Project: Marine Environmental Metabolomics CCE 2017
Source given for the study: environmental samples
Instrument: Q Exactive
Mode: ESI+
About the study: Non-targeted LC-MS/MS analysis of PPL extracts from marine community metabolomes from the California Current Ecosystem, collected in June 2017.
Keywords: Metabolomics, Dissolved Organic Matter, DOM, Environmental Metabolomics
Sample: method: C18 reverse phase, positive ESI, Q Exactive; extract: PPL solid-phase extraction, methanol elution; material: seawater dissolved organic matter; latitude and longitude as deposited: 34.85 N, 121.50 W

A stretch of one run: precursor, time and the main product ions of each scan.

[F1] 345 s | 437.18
TALL (>33%)	437.1758 419.1684 373.1658 401.1560 355.1547
MEDIUM (8-33%)	327.1594 109.0648 173.0965 391.1746 83.0494 157.1013 119.0856 161.0968 359.1472 183.1175 309.1485 95.0856 345.1686

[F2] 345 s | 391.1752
TALL (>33%)	149.0237 391.1745 373.1656
MEDIUM (8-33%)	327.1595 345.1712 309.1484 299.1644 281.1537 355.1549 373.1200 285.1486 355.1901 119.0857 161.0965 239.1434 373.2035 107.0859 327.1236

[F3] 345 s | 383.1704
TALL (>33%)	301.1432 319.1548 347.1500 365.1607 273.1487 109.0649 255.1391 329.1384 123.0802 283.1329 119.0858 107.0855 213.1285 145.1013 157.1012 259.1324 189.0911 241.1230

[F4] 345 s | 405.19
TALL (>33%)	405.1920 387.1850 341.1760
MEDIUM (8-33%)	387.1365 323.1646 341.1385 369.1710 145.1016 295.1694 313.1435 359.1873 359.1487 107.0856 281.1534 267.1380 323.1272 345.1687 119.0858

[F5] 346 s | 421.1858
TALL (>33%)	421.1859 403.1762
MEDIUM (8-33%)	357.1703 385.1651 339.1593 311.1637 109.0650 269.1541 297.1485 375.1836 283.1693 171.1177 283.1332 119.0856 199.1116 121.1016 145.1011 93.0699

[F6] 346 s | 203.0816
TALL (>33%)	175.0869 159.0920 203.0821
MEDIUM (8-33%)	157.0763

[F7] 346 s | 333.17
TALL (>33%)	333.1700 315.1594 269.1540 287.1644
MEDIUM (8-33%)	297.1488 315.1227 171.1173 145.1014 157.1013 287.1289 133.1015 283.1089 107.0857 241.0975 183.1166 241.1590 273.1489 241.1233

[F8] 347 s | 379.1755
TALL (>33%)	379.1745 361.1654 315.1589 343.1548 297.1483
MEDIUM (8-33%)	333.1699 269.1538 287.1642 361.1275 273.1486 255.1381 229.1229 107.0856 227.1435 301.1437 315.1220 145.1014 319.1548

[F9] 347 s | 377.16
TALL (>33%)	377.1587 359.1493
MEDIUM (8-33%)	313.1433 331.1545 341.1386 285.1490 359.1882 341.1761 267.1387 269.1536 197.1329 313.1800 157.1014 295.1330 119.0859 243.1379 253.1229 295.1689

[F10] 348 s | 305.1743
TALL (>33%)	305.1752 287.1645
MEDIUM (8-33%)	259.1331 259.1695 287.1286 245.1533 171.1172 119.0857 159.1170 213.1279 203.1070 241.1224 185.1331 199.1120 157.1018 217.1225 129.0656 109.0650

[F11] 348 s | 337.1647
TALL (>33%)	337.1637 319.1543 273.1486 301.1434 291.1594
MEDIUM (8-33%)	231.1384 255.1381 171.1169 227.1435 245.1545 217.1230 259.1331 185.1329 213.1281 277.1437 145.1014 157.1017 319.1170

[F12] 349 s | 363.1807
TALL (>33%)	363.1800 345.1709
MEDIUM (8-33%)	327.1598 299.1641 345.1334 317.1390 317.1752 257.1536 281.1537 299.1278 271.1331 171.1171 243.1387 253.1229 173.0966 157.1014 145.1012 253.1595

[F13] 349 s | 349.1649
TALL (>33%)	349.1646 331.1544 285.1486 303.1589
MEDIUM (8-33%)	313.1432 257.1541 243.1386 267.1385 239.1435 171.1172 225.1277 197.1329 229.1226 173.0966 157.1017 183.1170 185.1326 201.1277

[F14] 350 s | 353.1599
TALL (>33%)	335.1489 353.1586 289.1436 317.1385 307.1527 271.1329 243.1383 229.1228 317.1754 261.1483 119.0856 247.1330 157.1016 187.1117 245.1540 145.1013
MEDIUM (8-33%)	173.0964 159.1174

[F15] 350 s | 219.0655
TALL (>33%)	175.0757
MEDIUM (8-33%)	160.0522 219.0656 205.0499 187.0392 143.0494 159.0444
SHORT (<8%)	145.1014 91.0543 115.0545

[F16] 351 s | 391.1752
TALL (>33%)	149.0237 391.1747 373.1653
MEDIUM (8-33%)	327.1594 355.1545 345.1703 299.1642 309.1480 345.1322 281.1534 285.1479 267.1384 157.1015 119.0858 271.1327 373.1258 173.0964 225.1291

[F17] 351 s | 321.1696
TALL (>33%)	321.1692 303.1592 257.1541
MEDIUM (8-33%)	285.1487 303.1227 275.1646 275.1286 171.1168 229.1228 215.1074 215.1433 145.1015 159.1171 243.1387 257.1177 119.0859 157.1014 187.1121

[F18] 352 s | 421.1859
TALL (>33%)	421.1862 357.1700 403.1755
MEDIUM (8-33%)	339.1597 311.1637 385.1616 107.0859 119.0858 375.1828 269.1535 123.0808 105.0697 315.1586 293.1540 297.1484 145.1014 161.0964 171.1170

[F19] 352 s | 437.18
TALL (>33%)	437.1735 373.1638 355.1546 107.0857 419.1651
MEDIUM (8-33%)	133.1014 327.1601 401.1524 173.0962 109.0649 187.1119 123.0803 105.0701 161.0965 145.1016 121.0645 313.1430 157.1014

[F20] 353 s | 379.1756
TALL (>33%)	379.1749 315.1591 361.1658 343.1549
MEDIUM (8-33%)	297.1483 333.1701 269.1537 255.1381 273.1492 325.1437 119.0859 301.1432 227.1432 287.1642 213.1277 171.1171 241.1226 157.1013

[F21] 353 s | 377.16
TALL (>33%)	377.1577
MEDIUM (8-33%)	359.1493 313.1432 331.1541 341.1758 285.1485 359.1862 341.1387 267.1380 295.1332 313.1797 197.1330 271.1333 253.1230 109.0649 183.1168 225.1278 163.0756

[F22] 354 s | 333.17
TALL (>33%)	333.1692 95.0856 119.0857 189.1640 315.1589 109.1013 81.0701 97.1013 315.0934 105.0700 83.0858
MEDIUM (8-33%)	165.0913 287.1642 269.1534 107.0857 133.1013 145.1022 297.1483

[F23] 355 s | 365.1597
TALL (>33%)	365.1586 347.1496 301.1434 319.1546 255.1388 347.1870
MEDIUM (8-33%)	135.0807 283.1332 329.1386 329.1756 107.0857 273.1489 301.1798 241.1227 171.1171 145.1015 157.1015 213.1272

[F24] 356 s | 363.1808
TALL (>33%)	363.1801 345.1706 299.1641
MEDIUM (8-33%)	327.1592 317.1749 299.1278 345.1335 281.1539 317.1389 257.1541 171.1169 271.1331 271.1693 229.1224 157.1016 239.1433 159.1174 119.0858

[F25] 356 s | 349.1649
TALL (>33%)	349.1656 331.1542 285.1486
MEDIUM (8-33%)	303.1592 257.1539 313.1434 331.1913 157.1016 243.1379 267.1383 171.1170 145.1017 289.1456 119.0856 107.0857 159.1168 105.0700 271.1335

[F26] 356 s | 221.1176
TALL (>33%)	179.1069 193.1226 221.1169 175.1121 133.1013 147.1171
MEDIUM (8-33%)	161.0964 137.0601 151.0393 203.1065 107.0856 105.0699 119.0858 203.0701 135.0806 111.0441 131.0857 175.0758

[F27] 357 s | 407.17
TALL (>33%)	407.1685 389.1556 343.1546
MEDIUM (8-33%)	361.1656 297.1482 389.2049 325.1436 371.1458 371.1906 343.1919 315.1592 93.0701 255.1385 325.1806 145.1013 269.1534 161.0969 109.0648

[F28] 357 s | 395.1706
TALL (>33%)	377.1599 331.1544 359.1494 313.1431 285.1486 349.1658 303.1588 271.1330 157.1014 331.1905 317.1392 313.1799
MEDIUM (8-33%)	119.0859 229.1228 257.1541 109.0649 243.1389 161.0967

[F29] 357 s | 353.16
TALL (>33%)	335.1492 289.1437 353.1590 317.1388 271.1331 307.1534 229.1226 243.1387 317.1758 261.1482 133.1012 159.1169 245.1541 201.1277 275.1279 271.1693 225.1288
MEDIUM (8-33%)	119.0857

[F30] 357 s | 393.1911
TALL (>33%)	393.1916 375.1815 375.1437 329.1383 357.1707 329.1758 311.1642
MEDIUM (8-33%)	301.1434 283.1328 347.1490 241.1227 157.1013 255.1381 283.1689 347.1833 311.1278 171.1172 269.1534

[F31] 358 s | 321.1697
TALL (>33%)	321.1695 303.1591 257.1539
MEDIUM (8-33%)	285.1485 243.1378 275.1645 303.1226 275.1281 257.1178 157.1015 171.1170 261.1484 145.1014 229.1226 159.1170 187.1124 107.0857 215.1436

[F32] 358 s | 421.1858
TALL (>33%)	421.1858 357.1704 403.1744
MEDIUM (8-33%)	339.1599 385.1633 311.1641 297.1478 375.1844 315.1589 329.1745 133.1014 157.1016 209.1343 159.1175 173.0969 95.0856 109.0651 367.1543

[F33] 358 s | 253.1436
TALL (>33%)	235.1329 207.1382 253.1415 107.0857 217.1228 147.1172 189.1275
MEDIUM (8-33%)	119.0858 193.1225 125.0963 133.1015 175.1123 111.0806 97.0649 151.0757 93.0701 135.0808 123.0807

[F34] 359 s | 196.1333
TALL (>33%)	178.1229 196.1335
MEDIUM (8-33%)	150.0915

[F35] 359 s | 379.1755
TALL (>33%)	379.1751 361.1655 315.1592 343.1546 269.1537 297.1484
MEDIUM (8-33%)	333.1701 287.1642 255.1384 171.1172 227.1440 273.1489 145.1011 157.1016 315.1226 213.1279 361.1270 121.1014

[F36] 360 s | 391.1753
TALL (>33%)	149.0237 391.1744
MEDIUM (8-33%)	373.1653 327.1592 345.1711 309.1483 299.1640 355.1550 281.1540 373.2068 157.1012 107.0857 355.1883 331.1540 145.1013 327.1969 119.0859 133.1014

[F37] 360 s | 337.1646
TALL (>33%)	319.1541 337.1639 273.1488 301.1430 291.1593 245.1541 255.1384 231.1383
MEDIUM (8-33%)	217.1223 259.1333 227.1434 173.0963 107.0858 145.1012 159.1171 171.1171 185.1325 213.1280

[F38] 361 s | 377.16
TALL (>33%)	377.1582
MEDIUM (8-33%)	359.1496 331.1543 313.1434 359.1873 341.1763 285.1489
SHORT (<8%)	341.1390 313.1799 267.1375 107.0857 295.1328 295.1694 171.1174 123.0806 145.1017 269.1537 157.1016

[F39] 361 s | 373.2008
TALL (>33%)	373.2019
MEDIUM (8-33%)	309.1845 355.1542 355.1939 119.0858 337.1802 327.1588 327.1958 157.1012 109.0650 171.1167 281.1541 119.0496 93.0700 309.1481 109.1015 253.1222 123.0807

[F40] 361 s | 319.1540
TALL (>33%)	319.1537 301.1433
MEDIUM (8-33%)	273.1489 255.1384 301.1797 213.1279 263.0922 283.1330 171.1169 259.1334 157.1017 283.1693 185.1325 227.1432 245.1545 145.1013 231.1382 119.0858

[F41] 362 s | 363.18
TALL (>33%)	363.1799 345.1707 299.1642
MEDIUM (8-33%)	327.1594 345.1330 317.1754 317.1387 281.1539 299.1277 271.1353 257.1538 303.1595 285.1488 271.1656 171.1173 109.0650 253.1588 197.1333

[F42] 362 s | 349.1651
TALL (>33%)	349.1640 331.1541 285.1487 303.1591
MEDIUM (8-33%)	257.1541 313.1430 243.1383 331.1911 267.1386 157.1012 119.0859 289.1439 239.1436 225.1277 159.1173 229.1227 107.0858 133.1012

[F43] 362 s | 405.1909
TALL (>33%)	405.1913 387.1809
MEDIUM (8-33%)	341.1762 369.1709 323.1644 359.1878 313.1767 341.1377 313.1475 107.0857 145.1015 295.1698 109.0649 281.1536 387.1429 157.1014 267.1388 93.0701

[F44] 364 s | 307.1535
TALL (>33%)	307.1526 289.1438
MEDIUM (8-33%)	261.1490 243.1382 271.1336 159.1169 289.1799 201.1278 215.1438 157.1015 205.1227 187.1122 119.0859 107.0858 173.1329 145.1014 133.1013 271.1693

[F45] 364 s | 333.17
TALL (>33%)	333.1693 315.1590
MEDIUM (8-33%)	287.1643 269.1538 315.1223 171.1171 199.1120 297.1481 157.1014 159.1171 287.1283 255.1384 145.1015 227.1434 93.0700 241.1593 107.0857 161.0963

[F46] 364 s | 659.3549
TALL (>33%)	659.3555
MEDIUM (8-33%)	176.1074 585.3547 206.1179
SHORT (<8%)	177.1151 234.1119 135.0683

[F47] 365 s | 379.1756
TALL (>33%)	379.1743 361.1653 315.1594 343.1550
MEDIUM (8-33%)	297.1485 269.1539 333.1706 157.1013 301.1433 287.1643 273.1488 255.1387 145.1015 319.1546 107.0855 325.1442 187.1124 213.1279

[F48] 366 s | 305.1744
TALL (>33%)	305.1747
MEDIUM (8-33%)	221.1178 287.1643 259.1698 259.1332 287.1283 245.1532
SHORT (<8%)	269.1538 171.1171 203.1066 247.1330 157.1015 187.1119 217.1227 119.0857 213.1284 241.1593 159.1169

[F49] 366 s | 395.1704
TALL (>33%)	395.1678 377.1594 331.1545 359.1494 313.1432 285.1480 349.1646
MEDIUM (8-33%)	303.1593 257.1542 377.1984 271.1331 313.1801 173.0958 107.0856 119.0858 359.1874 157.1016 171.1173

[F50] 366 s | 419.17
TALL (>33%)	419.1678
MEDIUM (8-33%)	401.1524 401.2050 355.1538 373.1638 355.1909 383.1888 337.1799 309.1485 147.0808 107.0859 95.0492 281.1527 109.0649 105.0699 327.1589 133.1013 119.0859

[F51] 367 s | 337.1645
TALL (>33%)	337.1644 319.1546 273.1489 291.1595 301.1434 245.1540 231.1384
MEDIUM (8-33%)	171.1171 255.1380 107.0856 227.1429 145.1014 185.1330 133.1016 119.0857 259.1329 175.1120 157.1013

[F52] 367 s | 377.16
TALL (>33%)	377.1582 129.0548 167.1434 239.1643
MEDIUM (8-33%)	359.1491 313.1431 83.0493 331.1541 315.1580 285.1486 341.1387 359.1879 313.1801 267.1382 341.1759 107.0857 149.1327 111.0442

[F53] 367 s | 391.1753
TALL (>33%)	391.1744 149.0236
MEDIUM (8-33%)	373.1652 327.1599 355.1550 345.1704 327.1228 107.0858 309.1484 157.1018 373.2064 267.1382 299.1642 281.1540 285.1488 119.0857 173.0961 131.0859

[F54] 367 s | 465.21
TALL (>33%)	465.2146 383.1866 135.0804 95.0857 119.0857 145.1017 161.0968
MEDIUM (8-33%)	109.0652 93.0699 411.1802 401.1583 173.0965 175.1124 365.1761 401.1979 177.0912 123.0806 295.1694

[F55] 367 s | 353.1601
TALL (>33%)	289.1436 335.1488 317.1385 353.1580 271.1332 307.1530 243.1383 335.1860 275.1282 157.1012 109.0648 119.0856 133.1011 145.1014 107.0855 229.1233 173.0968 317.1751

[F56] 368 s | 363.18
TALL (>33%)	363.1796 345.1709 299.1642 327.1596
MEDIUM (8-33%)	299.2040 345.1331 317.1752 271.1692 303.1589 281.1534 299.1283 257.1536 171.1173 317.1382 253.1591 107.0856 285.1487 239.1433

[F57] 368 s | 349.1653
TALL (>33%)	349.1643 331.1539 285.1487 303.1588
MEDIUM (8-33%)	257.1535 313.1432 331.1912 243.1382 313.1800 197.1333 225.1281 267.1386 271.1332 145.1015 121.1014 157.1013 133.1011 171.1170

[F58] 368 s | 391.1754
TALL (>33%)	375.1810 329.1750 357.1703 311.1639 329.1382 375.1429 301.1435 357.1328 347.1836 347.1526 283.1354 283.1652 157.1014 311.1273 255.1382 171.1169 119.0858 173.0967

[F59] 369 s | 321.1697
TALL (>33%)	321.1696 303.1589 257.1538 275.1644
MEDIUM (8-33%)	285.1486 303.1219 215.1436 229.1233 159.1172 257.1175 145.1016 275.1285 187.1119 157.1016 171.1170 243.1373 201.1277 203.1069

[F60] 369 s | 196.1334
TALL (>33%)	178.1230 196.1335
MEDIUM (8-33%)	150.0914

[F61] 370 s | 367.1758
TALL (>33%)	303.1587 349.1651 367.1735 331.1545 285.1487 257.1546 321.1698 243.1386 119.0857 159.1170 313.1432 117.0912 145.1015 173.1331 107.0855 171.1169 161.0961 135.0805

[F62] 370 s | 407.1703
TALL (>33%)	407.1682 389.1531
MEDIUM (8-33%)	343.1546 389.2043 371.1471 361.1656 325.1440 343.1916 269.1532 371.1873 325.1807 315.1589 298.2024 297.1487 107.0859 161.0964 133.1017 121.0651

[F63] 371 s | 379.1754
TALL (>33%)	379.1739 361.1653 315.1591
MEDIUM (8-33%)	343.1548 297.1486 333.1701 269.1537 173.0966 287.1646 273.1487 301.1433 159.1173 105.0700 255.1379 241.1225 325.1432 95.0858 145.1012

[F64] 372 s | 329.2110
TALL (>33%)	129.0699 283.1694 105.0701 311.1655 133.1014 143.0858 157.1014 169.1013 183.1163 159.1172 107.0858 145.1013 195.1172 119.0858 149.0965 311.2017 131.0856 173.0969

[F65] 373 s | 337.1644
TALL (>33%)	337.1635 319.1539 273.1487 301.1430 291.1591 255.1378
MEDIUM (8-33%)	245.1537 231.1385 171.1171 213.1280 227.1436 259.1333 145.1013 119.0859 185.1330 161.0964 159.1171 133.1013

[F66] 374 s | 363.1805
TALL (>33%)	363.1799 345.1704 299.1640
MEDIUM (8-33%)	327.1591 317.1755 271.1693 281.1538 145.1014 345.1333 171.1169 317.1389 257.1531 239.1435 299.1279 243.1386 211.1482 271.1333 105.0702

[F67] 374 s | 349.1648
TALL (>33%)	349.1638 331.1541 285.1485 303.1589
MEDIUM (8-33%)	313.1431 257.1537 331.1911 243.1383 267.1383 313.1797 171.1172 271.1328 157.1016 285.1842 229.1226 145.1015 187.1119 119.0860

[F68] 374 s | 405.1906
TALL (>33%)	405.1908 387.1825
MEDIUM (8-33%)	341.1756 369.1707 323.1644 107.0858 171.1175 295.1688 387.1422 93.0702 157.1015 119.0857 313.1805 359.1864 109.0651 145.1018 81.0701 135.0805

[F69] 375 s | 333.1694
TALL (>33%)	333.1692 315.1590 269.1537
MEDIUM (8-33%)	287.1642 171.1173 297.1485 185.1329 241.1592 315.1219 227.1430 259.1695 157.1013 173.1323 159.1170 287.1287 119.0855 145.1015 143.0861

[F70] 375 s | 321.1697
TALL (>33%)	321.1693 303.1593 257.1539 275.1643 285.1487
MEDIUM (8-33%)	215.1435 145.1014 303.1227 229.1589 159.1172 201.1275 243.1377 261.1488 173.0966 157.1012 173.1326 275.1283 171.1172

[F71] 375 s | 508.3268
TALL (>33%)	110.0966 490.3175
MEDIUM (8-33%)	472.3065 434.3272 136.1123 246.1857 290.2114 93.0701 416.3163
SHORT (<8%)	410.3078 162.1282 262.2169 81.0701 109.0649 121.0886 122.0964 134.0964 107.0857

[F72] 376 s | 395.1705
TALL (>33%)	377.1600 331.1541 359.1488 121.1014 149.0965 93.0701 313.1433 349.1657 215.1090 285.1487 303.1593 359.1880 313.1803 157.1017 145.1015 331.1910 159.1174 171.1171

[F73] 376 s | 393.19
TALL (>33%)	393.1901 329.1752 375.1829 311.1640 375.1363 357.1709
MEDIUM (8-33%)	329.1380 119.0859 157.1018 145.1012 283.1689 171.1171 269.1539 161.0966 301.1430 95.0859 255.1385 347.1840

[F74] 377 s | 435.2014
TALL (>33%)	435.2077 417.1932 371.1873 353.1750 399.1784
MEDIUM (8-33%)	119.0857 107.0858 95.0490 135.0809 343.1910 173.0963 171.1168 325.1801 133.1011 157.1016 95.0858 123.0806 389.1987
